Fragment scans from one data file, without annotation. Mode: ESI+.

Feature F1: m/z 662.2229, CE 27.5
292.0964 3.20
320.0916 100.00
662.2228 8.30

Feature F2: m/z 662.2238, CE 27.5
292.0960 2.80
320.0915 100.00
662.2230 9.70

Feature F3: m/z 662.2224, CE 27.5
292.0963 2.90
320.0916 100.00
662.2232 10.50

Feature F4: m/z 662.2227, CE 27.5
292.0965 3.60
320.0915 100.00
336.1223 2.00
662.2231 10.40

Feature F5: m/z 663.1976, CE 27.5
155.0193 3.00
173.0298 4.40
177.0609 4.00
183.0501 2.60
201.0607 41.99
213.0608 26.00
215.0767 2.50
219.0715 13.50
221.0516 2.60
225.0604 5.30
231.0710 14.40
243.0713 20.30
285.0823 2.50
303.0921 100.00
321.1034 29.71
383.0923 2.90
663.1974 38.99

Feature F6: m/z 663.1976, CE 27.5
155.0193 3.00
173.0298 4.40
177.0609 4.00
183.0501 2.60
201.0607 41.99
213.0608 26.00
215.0767 2.50
219.0715 13.50
221.0516 2.60
225.0604 5.30
231.0710 14.40
243.0713 20.30
285.0823 2.50
303.0921 100.00
321.1034 29.71
383.0923 2.90
663.1974 38.99

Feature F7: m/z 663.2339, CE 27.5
290.0804 10.50
302.0818 3.40
304.0591 9.20
318.0759 15.30
319.0836 57.62
320.0892 4.80
334.1071 100.00
335.1105 2.70
663.2336 54.10

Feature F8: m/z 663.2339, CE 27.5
290.0804 10.50
302.0818 3.40
304.0591 9.20
318.0759 15.30
319.0836 57.62
320.0892 4.80
334.1071 100.00
335.1105 2.70
663.2336 54.10

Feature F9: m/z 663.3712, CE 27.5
53.9053 1.40
69.0707 1.60
98.9849 1.80
182.9991 1.60
259.7776 2.00
337.2745 2.70
366.0980 11.70
367.1010 6.80
384.1085 10.00
385.1112 2.40
472.0140 1.80
663.3719 100.00

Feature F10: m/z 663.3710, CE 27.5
53.0348 1.10
65.0866 1.30
81.0707 2.80
97.0653 1.70
320.0910 1.90
337.2749 6.70
408.9951 1.60
577.2975 6.20
633.3708 1.80
663.3717 100.00

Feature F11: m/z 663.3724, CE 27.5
51.0054 37.49
121.0235 42.49
160.1754 47.48
180.0998 64.99
196.0941 77.50
210.1100 100.00
220.1320 45.00
238.1424 80.02
278.1534 52.48
325.0192 47.48
337.9213 50.00
476.4264 62.47

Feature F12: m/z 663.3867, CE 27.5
204.1573 3.50
277.2601 4.10
375.0186 4.00
492.1235 3.90
503.2418 3.90
611.9087 4.50
663.3828 100.00

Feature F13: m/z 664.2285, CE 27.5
278.0804 2.10
290.0807 9.50
302.0797 3.70
304.0598 6.90
306.0769 2.50
318.0753 11.30
319.0837 54.10
320.0914 6.60
321.0969 2.80
322.0701 3.40
322.1063 2.00
334.1071 100.00
335.1126 2.60
336.1222 12.60
527.1558 2.40
664.2321 42.80

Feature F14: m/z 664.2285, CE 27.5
278.0804 2.10
290.0807 9.50
302.0797 3.70
304.0598 6.90
306.0769 2.50
318.0753 11.30
319.0837 54.10
320.0914 6.60
321.0969 2.80
322.0701 3.40
322.1063 2.00
334.1071 100.00
335.1126 2.60
336.1222 12.60
527.1558 2.40
664.2321 42.80

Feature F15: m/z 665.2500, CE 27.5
302.0811 1.20
303.0901 2.30
319.0839 3.90
320.0904 5.60
321.0973 3.00
322.1071 1.00
330.1130 0.80
334.1088 6.70
335.1106 4.50
336.1232 2.60
348.1258 2.40
428.1507 1.00
434.1396 3.20
442.1646 4.10
452.1494 17.80
452.2075 0.90
453.1607 0.90
454.1305 3.00
455.1403 2.50
456.1445 10.40
468.1433 4.10
469.1544 1.00
470.1596 32.10
471.1652 7.40
482.1225 9.20
484.1743 2.40
486.1923 11.40
496.1417 5.10
497.1464 4.60
512.1711 6.60
527.1863 1.00
631.2073 1.20
635.2028 4.40
649.2143 5.10
650.2296 0.90
665.2501 100.00

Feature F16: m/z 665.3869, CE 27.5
99.0447 0.80
117.9784 0.70
275.1331 0.80
352.0817 0.80
665.3870 100.00

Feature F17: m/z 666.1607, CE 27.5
137.0235 16.50
320.0915 8.80
321.0980 1.90
334.1084 3.00
336.1227 11.00
440.1143 2.50
454.0877 4.50
455.0993 3.30
456.1090 2.10
466.0955 3.50
467.1025 2.90
468.0755 2.30
472.1417 2.00
482.0827 2.30
483.0934 9.70
484.0997 5.00
498.1180 83.01
499.1256 16.70
500.1367 2.40
607.1439 3.50
635.1434 8.10
636.1535 2.60
666.1597 100.00

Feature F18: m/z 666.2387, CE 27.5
85.0273 5.40
97.0271 3.30
135.0440 6.00
149.0596 9.20
163.0370 2.60
164.0704 7.60
178.0863 3.70
188.0706 32.91
189.0785 17.60
190.0859 7.10
192.1000 2.70
206.0812 14.50
247.0743 2.50
275.0696 4.80
283.0966 2.00
293.0807 3.80
311.0922 2.90
324.1232 13.40
342.1334 90.92
428.1135 7.00
458.1236 13.50
504.1274 16.39
504.1871 2.10
666.2456 100.00

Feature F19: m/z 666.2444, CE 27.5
290.0811 5.50
304.0600 6.30
318.0758 7.60
319.0839 42.99
334.1073 100.00
634.2204 7.10
666.2450 42.60

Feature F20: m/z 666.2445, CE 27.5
290.0810 7.00
304.0605 6.60
318.0764 7.30
319.0839 41.70
334.1073 100.00
634.2178 4.10
666.2448 43.51

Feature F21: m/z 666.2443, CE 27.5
290.0812 5.60
304.0602 5.60
318.0762 7.70
319.0840 44.90
334.1074 100.00
634.2193 6.80
666.2449 42.70

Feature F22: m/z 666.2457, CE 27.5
290.0807 6.70
304.0609 4.80
318.0750 7.90
319.0837 38.60
320.0915 2.30
321.0971 2.00
334.1071 100.00
336.1219 5.20
352.1539 3.30
453.1536 2.90
470.1597 2.30
471.1634 6.40
472.1711 2.10
487.1938 2.40
634.2220 5.10
666.2496 61.18

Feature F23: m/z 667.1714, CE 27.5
58.0661 1.00
58.9239 0.90
75.0861 1.00
103.9814 1.10
113.0021 0.90
138.9356 1.00
320.0910 4.70
322.1069 1.70
334.1073 1.70
403.7407 1.10
474.1355 1.20
595.1475 7.90
609.1276 9.50
623.1453 30.40
651.1417 28.30
667.1697 100.00

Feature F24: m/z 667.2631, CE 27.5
58.0662 1.50
167.0705 3.20
290.0801 4.20
291.0847 1.80
294.1120 12.60
303.1235 1.10
304.0604 1.90
305.0642 3.10
306.1133 8.00
307.1194 1.10
308.0915 8.40
308.1277 4.10
318.0771 4.40
318.1118 1.50
319.0836 24.00
320.0891 24.40
320.1281 14.50
321.0967 9.10
322.1069 19.90
323.1149 30.20
334.1073 37.99
335.1115 36.11
336.1229 54.00
337.1308 6.60
338.1381 40.31
350.1391 14.20
378.1325 4.80
471.1911 3.10
485.1718 1.80
499.1847 4.60
515.2175 8.30
667.2692 100.00

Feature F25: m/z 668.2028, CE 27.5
58.0660 1.30
279.1258 0.90
291.0901 2.70
292.0950 1.20
294.1135 1.00
307.1202 37.11
308.1277 3.00
319.0853 1.20
320.0930 0.80
321.1237 8.70
322.1033 1.00
334.1057 4.40
336.1229 1.10
453.1443 8.10
481.1382 4.60
608.1789 1.10
610.1614 2.90
624.1780 6.20
636.1661 2.20
652.1716 22.80
653.1740 1.20
668.2023 100.00

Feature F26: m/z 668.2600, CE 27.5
292.0967 9.50
304.0976 2.00
306.0760 2.10
320.0917 11.40
321.0995 27.20
336.1229 100.00
668.2534 2.20

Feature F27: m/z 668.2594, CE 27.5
292.0964 8.50
306.0761 2.30
320.0916 9.60
321.0995 27.71
336.1227 100.00
668.2603 14.60

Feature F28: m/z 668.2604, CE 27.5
292.0977 2.10
320.0916 11.00
321.0994 4.90
334.1073 2.70
336.1230 100.00
668.2610 17.10

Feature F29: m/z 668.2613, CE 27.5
177.0551 2.30
292.0968 8.30
304.0957 2.00
306.0762 3.00
320.0916 12.81
321.0994 27.29
334.1069 2.40
336.1230 100.00
668.2535 4.90

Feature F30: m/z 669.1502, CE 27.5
149.0234 9.20
149.0595 4.20
176.0704 2.40
279.0886 4.80
290.0820 1.30
291.0880 1.60
294.0765 3.50
294.1107 1.50
307.0834 1.40
308.0904 5.10
319.0825 4.90
320.0560 2.30
320.0909 18.99
321.0967 1.90
322.0696 6.70
323.1153 12.90
324.1205 2.10
334.1078 12.20
335.0777 1.40
336.1232 1.30
337.1244 2.20
346.0303 1.50
346.0706 22.50
420.0862 1.30
436.0789 3.90
466.0941 1.70
581.1304 1.50
611.1467 8.50
611.2340 1.30
613.1530 4.40
623.1383 1.50
625.1238 4.10
639.1342 4.70
641.1501 5.90
667.1308 2.00
669.1516 100.00

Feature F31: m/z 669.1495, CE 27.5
167.1179 8.90
195.1130 8.60
290.0798 4.80
304.0623 8.30
304.0917 1.70
305.0661 1.60
306.0752 2.10
318.0762 10.80
319.0835 27.00
320.0889 8.40
334.0711 4.60
334.1070 53.81
335.1103 4.70
336.1205 1.90
362.1019 1.60
382.9040 1.60
436.0802 8.10
452.1118 1.60
480.1037 1.80
494.1217 5.70
506.3332 4.80
565.1020 8.80
579.1209 12.30
591.1145 1.60
593.0934 5.70
597.1274 6.60
607.1116 18.90
609.1288 4.70
610.0905 1.90
611.1176 2.20
623.1448 4.10
625.1251 10.40
626.1343 1.80
641.1523 7.40
653.1435 1.60
669.1495 100.00

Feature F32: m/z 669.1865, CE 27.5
174.0559 0.60
190.0496 0.60
290.0810 0.80
291.0895 3.70
292.0972 2.60
304.0602 0.60
318.0773 1.00
319.0824 4.20
320.0916 8.20
321.0987 1.10
334.0710 0.90
334.1069 9.20
335.1095 0.70
438.1353 3.90
489.1456 3.00
551.1240 0.60
565.1349 0.60
567.1537 0.60
577.1391 0.60
579.1259 1.10
593.1362 3.30
595.1466 2.30
597.1710 0.70
609.1631 2.50
610.1359 0.70
611.1451 9.30
621.1324 3.60
623.1533 0.80
625.1605 16.89
637.1605 2.70
639.0364 0.60
639.1384 6.70
641.1930 0.50
653.1546 19.49
654.1665 0.90
669.1865 100.00

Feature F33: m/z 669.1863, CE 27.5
80.9579 0.60
149.1300 0.60
156.1890 0.60
177.1582 0.60
190.0492 1.10
290.0821 1.10
291.0875 3.90
292.0975 3.10
302.0814 0.70
306.0753 1.10
318.0766 2.70
319.0826 5.50
320.0910 12.81
321.0949 2.10
334.0696 1.10
334.1071 15.30
335.1117 2.20
348.0858 0.70
438.1349 4.20
454.1295 0.80
474.1194 1.10
489.1437 2.80
593.1386 3.60
595.1456 2.70
609.1642 2.30
610.1362 1.00
611.1461 10.50
621.1364 2.20
625.1597 15.20
635.1428 0.70
637.1581 3.00
639.1411 7.40
653.0539 1.20
653.1547 21.00
654.1603 0.70
669.1862 100.00

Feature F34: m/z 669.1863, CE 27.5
266.0399 0.70
290.0828 1.10
291.0881 0.70
302.0820 0.80
304.0585 1.00
317.3688 0.80
318.0764 3.70
319.0843 8.90
320.0915 4.00
334.1071 22.30
335.1103 4.40
336.1232 1.10
595.1506 4.00
596.1552 0.80
597.1609 4.60
611.1439 5.00
625.1598 31.30
641.1932 1.00
653.1559 24.80
654.1603 1.10
669.1863 100.00

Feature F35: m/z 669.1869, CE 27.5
275.0942 15.10
276.1021 15.60
304.0968 100.00
307.0842 12.00
320.0917 14.29
322.1079 3.10
611.1438 2.80
625.1661 3.30
639.1433 2.00
653.1575 2.60
669.1887 79.79

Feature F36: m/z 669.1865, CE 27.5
275.0938 15.80
276.1018 15.70
304.0966 100.00
307.0837 9.40
320.0915 13.50
322.1071 2.30
611.1440 2.00
625.1588 2.80
639.1359 3.20
653.1550 2.50
669.1873 95.02

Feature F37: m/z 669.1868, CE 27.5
58.0659 1.20
290.0810 5.70
304.0610 4.40
307.0844 2.30
308.0927 2.30
318.0754 9.30
319.0832 20.90
320.0914 3.50
322.1076 3.30
334.0707 1.80
334.1069 49.00
335.1096 4.00
336.1230 1.30
362.1032 3.50
489.1093 6.50
550.1525 2.00
569.1755 1.00
579.1555 2.40
581.1343 1.20
583.1501 3.90
593.1369 1.20
595.1246 2.30
607.1500 4.90
609.1590 1.30
610.1370 5.10
611.1457 3.10
625.1603 28.10
639.1407 6.90
653.1552 6.20
660.2332 2.50
669.1857 100.00

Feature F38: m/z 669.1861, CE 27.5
291.0895 3.00
292.0958 1.90
306.0747 0.80
320.0924 5.40
346.0742 0.70
438.1316 2.50
454.1291 1.10
468.1452 3.40
474.1210 0.80
489.1098 0.90
567.1268 0.70
579.1241 0.80
583.1523 0.80
593.1314 2.50
594.1423 0.90
595.1459 2.80
596.1244 0.80
597.1642 0.70
609.1647 4.50
610.1368 2.90
611.1438 12.20
621.1271 1.90
625.1606 32.20
637.1602 2.30
638.1684 3.00
639.1407 5.60
640.1827 2.60
653.1565 11.40
669.1866 100.00

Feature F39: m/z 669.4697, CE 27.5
57.9627 0.90
63.0083 0.90
67.0552 1.30
69.0704 0.90
81.0707 2.00
91.0551 1.00
93.0708 1.60
105.0701 1.40
125.0804 1.10
131.0852 1.00
236.9802 1.00
610.1314 1.40
669.4702 100.00

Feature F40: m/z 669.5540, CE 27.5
346.2716 100.00

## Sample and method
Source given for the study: Coptis chinensis
Instrument: Q Exactive
Study: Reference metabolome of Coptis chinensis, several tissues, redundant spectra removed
